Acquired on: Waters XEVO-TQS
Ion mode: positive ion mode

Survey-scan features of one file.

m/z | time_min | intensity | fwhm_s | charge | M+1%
157.465 | 2.50 | 7.8e6 | 22 | - | -
158.233 | 2.50 | 7.4e6 | 22 | - | -
298.276 | 2.50 | 7.3e6 | 13 | - | -
97.620 | 2.50 | 7.2e6 | 16 | - | -
344.744 | 2.50 | 7.2e6 | 16 | - | -
140.823 | 2.50 | 7.2e6 | 22 | - | -
123.734 | 2.50 | 7.0e6 | 35 | - | -
140.695 | 2.50 | 7.0e6 | 25 | - | -
181.659 | 2.50 | 6.9e6 | 25 | - | -
201.052 | 2.50 | 6.8e6 | 13 | - | -
164.505 | 2.50 | 6.7e6 | 13 | - | -
165.273 | 2.50 | 6.7e6 | 28 | - | -
97.556 | 2.50 | 6.7e6 | 25 | - | -
140.951 | 2.50 | 6.6e6 | 25 | - | -
98.196 | 2.50 | 6.3e6 | 25 | - | -
199.452 | 2.50 | 6.2e6 | 28 | - | -
141.015 | 2.50 | 6.2e6 | 16 | - | -
263.201 | 2.50 | 6.2e6 | 9 | - | -
201.116 | 2.50 | 6.0e6 | 22 | - | -
420.846 | 2.50 | 5.9e6 | 9 | - | -
141.079 | 2.50 | 5.8e6 | 22 | - | -
183.003 | 2.50 | 5.7e6 | 16 | - | -
200.860 | 2.50 | 5.7e6 | 25 | - | -
141.143 | 2.50 | 5.7e6 | 32 | - | -
256.032 | 2.50 | 5.6e6 | 22 | - | -
198.428 | 2.50 | 5.4e6 | 22 | - | -
200.796 | 2.50 | 5.3e6 | 22 | - | -
420.718 | 2.50 | 5.3e6 | 22 | - | -
164.185 | 2.50 | 5.1e6 | 64 | - | -
182.939 | 2.50 | 5.0e6 | 22 | - | -
200.668 | 2.50 | 5.0e6 | 22 | - | -
181.531 | 2.50 | 5.0e6 | 28 | - | -
199.324 | 2.50 | 5.0e6 | 32 | - | -
257.185 | 2.50 | 4.8e6 | 13 | - | -
141.207 | 2.50 | 4.7e6 | 28 | - | -
200.988 | 2.50 | 4.7e6 | 22 | - | -
167.001 | 2.50 | 4.6e6 | 32 | - | -
158.297 | 2.50 | 4.6e6 | 28 | - | -
420.590 | 2.50 | 4.6e6 | 19 | - | -
183.067 | 2.50 | 4.6e6 | 32 | - | -
184.987 | 2.50 | 4.3e6 | 19 | - | -
98.260 | 2.50 | 4.3e6 | 16 | - | -
183.195 | 2.50 | 4.1e6 | 22 | - | -
97.492 | 2.50 | 4.1e6 | 16 | - | -
141.655 | 2.50 | 4.1e6 | 28 | - | -
123.606 | 2.50 | 4.1e6 | 28 | - | -
185.051 | 2.50 | 4.0e6 | 32 | - | -
138.455 | 2.50 | 4.0e6 | 19 | - | -
141.975 | 2.50 | 4.0e6 | 13 | - | -
164.249 | 2.50 | 3.9e6 | 49 | - | -
184.923 | 2.50 | 3.8e6 | 28 | - | -
200.732 | 2.50 | 3.8e6 | 22 | - | -
144.024 | 2.50 | 3.6e6 | 19 | - | -
165.337 | 2.50 | 3.6e6 | 22 | - | -
140.567 | 2.50 | 3.4e6 | 19 | - | -
166.937 | 2.50 | 3.3e6 | 70 | - | -
122.006 | 2.50 | 3.1e6 | 32 | - | -
199.516 | 2.55 | 9.0e6 | 28 | - | -
140.375 | 2.55 | 7.7e6 | 22 | - | -
155.928 | 2.55 | 5.8e6 | 25 | - | -
200.924 | 2.55 | 5.5e6 | 22 | - | -
155.608 | 2.55 | 5.3e6 | 19 | - | -
201.756 | 2.55 | 4.9e6 | 19 | - | -
155.992 | 2.55 | 4.5e6 | 25 | - | -
124.246 | 2.55 | 3.9e6 | 35 | - | -
165.913 | 2.55 | 3.0e6 | 35 | - | -
158.745 | 2.55 | 2.9e6 | 19 | - | -
167.193 | 2.55 | 2.8e6 | 38 | - | -
161.625 | 2.66 | 7.5e6 | 47 | - | -
222.878 | 2.66 | 2.5e6 | 13 | - | -
202.140 | 2.71 | 9.2e6 | 13 | - | -
269.986 | 2.71 | 9.0e6 | 9 | - | -
268.065 | 2.71 | 8.5e6 | 9 | - | -
201.948 | 2.71 | 8.2e6 | 19 | - | -
202.268 | 2.71 | 7.9e6 | 19 | - | -
269.794 | 2.71 | 7.9e6 | 32 | - | -
267.937 | 2.71 | 7.8e6 | 19 | - | -
268.001 | 2.71 | 7.5e6 | 9 | - | -
202.076 | 2.71 | 7.4e6 | 28 | - | -
202.012 | 2.71 | 7.3e6 | 19 | - | -
267.809 | 2.71 | 7.3e6 | 16 | - | -
267.681 | 2.71 | 7.1e6 | 22 | - | -
202.204 | 2.71 | 6.6e6 | 19 | - | -
269.666 | 2.71 | 6.6e6 | 19 | - | -
270.050 | 2.71 | 6.5e6 | 22 | - | -
201.820 | 2.71 | 6.2e6 | 13 | - | -
201.884 | 2.71 | 6.2e6 | 22 | - | -
269.922 | 2.71 | 5.9e6 | 19 | - | -
269.730 | 2.71 | 5.8e6 | 19 | - | -
200.604 | 2.71 | 5.7e6 | 19 | - | -
269.602 | 2.71 | 5.5e6 | 22 | - | -
268.129 | 2.71 | 5.0e6 | 16 | - | -
270.114 | 2.71 | 4.9e6 | 25 | - | -
202.396 | 2.71 | 4.7e6 | 16 | - | -
155.672 | 2.71 | 4.6e6 | 22 | - | -
269.538 | 2.71 | 4.3e6 | 25 | - | -
180.058 | 2.71 | 3.9e6 | 51 | - | -
155.736 | 2.71 | 3.8e6 | 22 | - | -
183.899 | 2.71 | 3.4e6 | 22 | - | -
252.704 | 2.71 | 3.0e6 | 74 | - | -
367.081 | 2.71 | 2.9e6 | 57 | - | -
366.761 | 2.71 | 2.8e6 | 61 | - | -
224.926 | 2.71 | 2.8e6 | 35 | - | -
179.930 | 2.71 | 2.7e6 | 22 | - | -
166.873 | 2.71 | 2.6e6 | 25 | - | -
366.825 | 2.76 | 2.7e6 | 61 | - | -
366.697 | 2.76 | 2.6e6 | 38 | - | -
362.281 | 2.76 | 2.1e6 | 32 | - | -
224.798 | 2.76 | 2.0e6 | 38 | - | -
194.268 | 2.81 | 4.3e6 | 13 | - | -
194.076 | 2.81 | 3.8e6 | 16 | - | -
269.858 | 2.87 | 7.9e6 | 22 | - | -
252.896 | 2.87 | 5.9e6 | 22 | - | -
250.784 | 2.87 | 5.8e6 | 19 | - | -
250.656 | 2.87 | 5.3e6 | 19 | - | -
269.410 | 2.87 | 4.9e6 | 25 | - | -
251.040 | 2.87 | 4.6e6 | 28 | - | -
250.720 | 2.87 | 4.3e6 | 25 | - | -
247.008 | 2.87 | 4.0e6 | 22 | - | -
252.768 | 2.87 | 3.4e6 | 57 | - | -
252.960 | 2.87 | 3.2e6 | 77 | - | -
252.512 | 2.87 | 3.2e6 | 35 | - | -
421.806 | 2.92 | 3.0e6 | 115 | - | -
294.244 | 2.92 | 1.6e6 | 19 | - | -
166.681 | 2.97 | 2.7e6 | 19 | - | -
167.129 | 2.97 | 2.6e6 | 16 | - | -
166.809 | 2.97 | 2.3e6 | 25 | - | -
166.745 | 2.97 | 2.2e6 | 58 | - | -
224.862 | 2.97 | 1.9e6 | 28 | - | -
179.866 | 3.02 | 2.3e6 | 77 | - | -
179.802 | 3.02 | 2.3e6 | 64 | - | -
163.865 | 3.02 | 2.1e6 | 74 | - | -
304.996 | 3.02 | 1.7e6 | 49 | - | -
366.953 | 3.08 | 3.0e6 | 80 | - | -
163.609 | 3.08 | 2.0e6 | 22 | - | -
267.617 | 3.08 | 1.8e6 | 35 | - | -
305.316 | 3.08 | 1.4e6 | 19 | - | -
337.063 | 3.13 | 2.0e6 | 64 | - | -
161.433 | 3.13 | 1.8e6 | 25 | - | -
422.190 | 3.18 | 2.8e6 | 87 | - | -
362.153 | 3.18 | 1.7e6 | 55 | - | -
162.329 | 3.18 | 1.7e6 | 19 | - | -
227.870 | 3.18 | 1.7e6 | 58 | - | -
268.193 | 3.18 | 1.7e6 | 19 | - | -
362.025 | 3.18 | 1.5e6 | 25 | - | -
421.678 | 3.24 | 2.7e6 | 49 | - | -
149.912 | 3.24 | 2.0e6 | 83 | - | -
336.935 | 3.24 | 1.6e6 | 49 | - | -
146.840 | 3.24 | 1.2e6 | 42 | - | -
421.870 | 3.29 | 3.9e6 | 49 | - | -
421.742 | 3.29 | 3.5e6 | 61 | - | -
394.668 | 3.29 | 3.0e6 | 178 | - | -
395.180 | 3.29 | 2.8e6 | 128 | - | -
421.550 | 3.29 | 2.5e6 | 80 | - | -
361.705 | 3.29 | 2.4e6 | 52 | - | -
250.464 | 3.29 | 1.9e6 | 93 | - | -
395.372 | 3.29 | 1.4e6 | 33 | - | -
422.574 | 3.29 | 1.4e6 | 36 | - | -
346.024 | 3.29 | 1.2e6 | 39 | - | -
394.796 | 3.34 | 3.0e6 | 61 | - | -
422.318 | 3.34 | 2.7e6 | 80 | - | -
394.540 | 3.34 | 2.3e6 | 87 | - | -
303.652 | 3.34 | 1.9e6 | 42 | - | -
98.004 | 3.34 | 1.2e6 | 26 | - | -
421.998 | 3.39 | 3.2e6 | 36 | - | -
422.126 | 3.39 | 3.1e6 | 61 | - | -
421.614 | 3.39 | 2.8e6 | 55 | - | -
150.104 | 3.39 | 2.6e6 | 71 | - | -
181.915 | 3.39 | 2.3e6 | 16 | - | -
179.738 | 3.39 | 2.1e6 | 112 | - | -
358.825 | 3.39 | 1.6e6 | 35 | - | -
492.851 | 3.39 | 1.6e6 | 22 | - | -
267.489 | 3.39 | 1.5e6 | 32 | - | -
421.934 | 3.45 | 3.4e6 | 52 | - | -
359.081 | 3.45 | 2.9e6 | 16 | - | -
394.988 | 3.45 | 2.7e6 | 118 | - | -
366.633 | 3.45 | 2.6e6 | 112 | - | -
395.244 | 3.45 | 2.4e6 | 124 | - | -
358.505 | 3.45 | 2.1e6 | 28 | - | -
250.400 | 3.45 | 2.0e6 | 36 | - | -
163.737 | 3.45 | 2.0e6 | 64 | - | -
294.820 | 3.45 | 2.0e6 | 28 | - | -
465.969 | 3.45 | 1.9e6 | 39 | - | -
294.116 | 3.45 | 1.7e6 | 58 | - | -
278.498 | 3.45 | 1.6e6 | 74 | - | -
179.610 | 3.45 | 1.4e6 | 39 | - | -
422.446 | 3.45 | 1.3e6 | 36 | - | -
423.086 | 3.45 | 1.3e6 | 23 | - | -
394.860 | 3.50 | 3.1e6 | 147 | - | -
149.784 | 3.50 | 2.1e6 | 93 | - | -
345.896 | 3.50 | 1.8e6 | 42 | - | -
144.472 | 3.50 | 1.6e6 | 49 | - | -
423.022 | 3.50 | 1.3e6 | 36 | - | -
395.052 | 3.55 | 3.0e6 | 105 | - | -
145.176 | 3.55 | 2.2e6 | 80 | - | -
150.040 | 3.55 | 1.9e6 | 128 | - | -
337.831 | 3.55 | 1.5e6 | 23 | - | -
421.486 | 3.55 | 1.4e6 | 36 | - | -
247.200 | 3.62 | 4.0e6 | 26 | - | -
363.881 | 3.62 | 3.7e6 | 39 | - | -
